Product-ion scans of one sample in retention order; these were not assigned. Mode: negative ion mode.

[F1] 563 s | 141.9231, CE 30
  m/z (Th)   Relative
=====================
   99.9248        999
  100.9252         59
  109.9329        135
  141.9229         63

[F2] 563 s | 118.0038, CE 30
  m/z (Th)   Relative
=====================
   66.0085        999
  100.9249        220
  101.9318         39
  118.0039        176

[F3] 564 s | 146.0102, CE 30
  m/z (Th)   Relative
=====================
   61.9871        999
  146.0107         18

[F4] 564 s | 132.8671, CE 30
  m/z (Th)   Relative
=====================
   61.9870         22
   68.9946        999
   71.0125         21
   79.0228         21
  108.8468         16
  112.9847        334
  115.9199         77
  116.8770         18
  132.8672        857

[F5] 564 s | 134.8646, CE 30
  m/z (Th)   Relative
=====================
   99.9247        109
  134.8647        999

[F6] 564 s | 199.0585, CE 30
  m/z (Th)   Relative
=====================
   57.9743         52
   61.9872        999
  104.9561         30
  105.9648         36
  136.8620         53
  162.8387        611
  164.8359        542
  165.1378         36
  165.1495         49

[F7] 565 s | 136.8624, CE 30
  m/z (Th)   Relative
=====================
   93.0336        128
   99.9249         67
  108.0204         65
  109.0507        121
  114.8547         51
  136.8622        999

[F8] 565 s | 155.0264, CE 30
  m/z (Th)   Relative
=====================
   57.9745        242
   66.9275         15
   85.0032         65
  155.0264        999

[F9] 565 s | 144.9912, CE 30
  m/z (Th)   Relative
=====================
   80.9946        550
   83.0492        112
   99.0807         76
  115.9200        999

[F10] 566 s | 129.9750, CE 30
  m/z (Th)   Relative
=====================
   61.9872        999

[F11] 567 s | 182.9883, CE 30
  m/z (Th)   Relative
=====================
   68.9945        583
  112.9847        999

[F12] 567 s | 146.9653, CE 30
  m/z (Th)   Relative
=====================
   61.9871        999

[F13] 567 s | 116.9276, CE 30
  m/z (Th)   Relative
=====================
   59.0125          6
   66.0086         49
   73.0283         33
   90.0086         14
   99.9248        257
  100.9249         28
  116.9277        999

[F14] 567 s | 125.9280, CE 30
  m/z (Th)   Relative
=====================
   60.5539         47
   68.4369         43
   70.4516         48
   72.6768         40
   85.0176         40
   90.6800         48
  125.9281        999

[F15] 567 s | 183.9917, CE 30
  m/z (Th)   Relative
=====================
   68.9946        999
   69.9978        260
   90.0087        112
   90.0973         54
  112.9846        739
  113.9880        827
  114.9893         68
  159.0976         63
  165.1403         86
  165.1529         97
  165.1998        106
  170.8851         69

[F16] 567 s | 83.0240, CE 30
  m/z (Th)   Relative
=====================
   51.2260         27
   60.0945         32
   65.9567         35
   77.3349         30
   83.0240        999

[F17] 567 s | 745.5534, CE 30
  m/z (Th)   Relative
=====================
   78.9579        999
   84.9561         47
  165.1130         67
  165.1487         98
  168.0428        238

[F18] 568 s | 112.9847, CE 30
  m/z (Th)   Relative
=====================
   68.9946        999
  112.9848         38

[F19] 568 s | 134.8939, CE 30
  m/z (Th)   Relative
=====================
   99.9248         34
  134.8940        999

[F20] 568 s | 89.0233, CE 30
  m/z (Th)   Relative
=====================
   61.7741         22
   67.0121         26
   68.3115         21
   71.0131         24
   79.7484         23
   89.0233        999

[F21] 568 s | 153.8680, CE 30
  m/z (Th)   Relative
=====================
   51.9180         36
   85.0033        376
   87.9994        171
  120.8885         45
  127.0253        488
  132.9724         42
  153.8683        999

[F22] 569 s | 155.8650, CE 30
  m/z (Th)   Relative
=====================
   57.9745        999
   65.9937         44
   85.0033        334
   89.0233         47
   99.8550         52
  108.9896         56
  155.8649        510

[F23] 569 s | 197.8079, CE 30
  m/z (Th)   Relative
=====================
   61.9871         82
  103.9758         28
  129.0450         14
  160.8416        360
  162.8387        999
  165.1487         27
  197.8078        459

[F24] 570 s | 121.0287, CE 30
  m/z (Th)   Relative
=====================
   51.9291         36
   61.9870        318
   63.9470         46
  121.0286        999

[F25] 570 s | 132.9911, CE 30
  m/z (Th)   Relative
=====================
   68.9946        999
   71.0123         17
   85.0205         17
  112.9848        365
  115.9198        106

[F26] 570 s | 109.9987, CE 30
  m/z (Th)   Relative
=====================
   60.9665        129
   85.0925        173
   86.0461        137
  109.9989        999

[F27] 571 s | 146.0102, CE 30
  m/z (Th)   Relative
=====================
   61.9872        999

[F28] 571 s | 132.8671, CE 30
  m/z (Th)   Relative
=====================
   68.9946        999
  100.9447         16
  112.9847        354
  115.9199        111
  122.0238         17
  132.8671        853

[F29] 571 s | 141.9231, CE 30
  m/z (Th)   Relative
=====================
   99.9248        999
  100.9249         61
  109.9331        108
  128.0882         31
  141.9248         39

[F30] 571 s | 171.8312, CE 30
  m/z (Th)   Relative
=====================
   61.9869         70
   74.8985         64
   84.9968         57
   99.9249        110
  121.0556         61
  134.8644        918
  136.8622        999
  151.1991         59
  154.9470        370
  165.1528         91
  171.8307        138

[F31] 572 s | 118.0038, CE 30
  m/z (Th)   Relative
=====================
   54.0567         31
   66.0086        999
   72.9975         34
   75.0143         37
  100.0518         42
  100.9248        170
  106.9400         40
  118.0042        167

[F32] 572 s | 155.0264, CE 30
  m/z (Th)   Relative
=====================
   51.0124         17
   57.9744        280
   85.0033         98
  155.0266        999

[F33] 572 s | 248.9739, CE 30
  m/z (Th)   Relative
=====================
   57.7147        152
   58.6495        165
   59.7495        152
   63.3859        142
   69.5796        170
   92.2416        213
   92.6266        999
  121.5804        178
  153.4980        198
  165.1448        401
  165.3713        224
  181.8782        176
  248.9737        455

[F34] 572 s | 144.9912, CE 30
  m/z (Th)   Relative
=====================
   80.9947        712
   83.0486         94
   99.0806        332
  101.0596        140
  115.9198        999
  118.0151        100
  131.0784         77

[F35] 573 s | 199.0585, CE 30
  m/z (Th)   Relative
=====================
   57.9744         58
   61.9872        999
  145.0305         37
  154.1326         40
  162.8387        528
  164.8355        602
  165.1440         70

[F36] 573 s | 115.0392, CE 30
  m/z (Th)   Relative
=====================
   68.9941        150
   71.0126        271
   71.0489        730
   79.0158        100
   80.0925        107
   97.9303        149
   99.9250        999

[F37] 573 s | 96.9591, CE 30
  m/z (Th)   Relative
=====================
   78.9581         18
   79.9562         59
   82.9776         11
   96.9591        999

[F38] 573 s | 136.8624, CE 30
  m/z (Th)   Relative
=====================
   93.0338        108
   99.9249         81
  108.0208         82
  109.0513        197
  135.0648         59
  136.8622        999

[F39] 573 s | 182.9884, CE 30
  m/z (Th)   Relative
=====================
   68.9946        602
  112.9847        999

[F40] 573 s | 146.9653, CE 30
  m/z (Th)   Relative
=====================
   61.9872        999

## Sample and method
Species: Homo sapiens
Mass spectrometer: Thermo Q Exactive Orbitrap
Preparation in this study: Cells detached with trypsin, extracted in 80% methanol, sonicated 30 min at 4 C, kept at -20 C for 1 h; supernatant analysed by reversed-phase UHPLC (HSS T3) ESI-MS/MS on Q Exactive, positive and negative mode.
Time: 24 h
Method: negative mode, reversed phase
Material: cultured cells
Strain: T24 bladder cancer cell line
This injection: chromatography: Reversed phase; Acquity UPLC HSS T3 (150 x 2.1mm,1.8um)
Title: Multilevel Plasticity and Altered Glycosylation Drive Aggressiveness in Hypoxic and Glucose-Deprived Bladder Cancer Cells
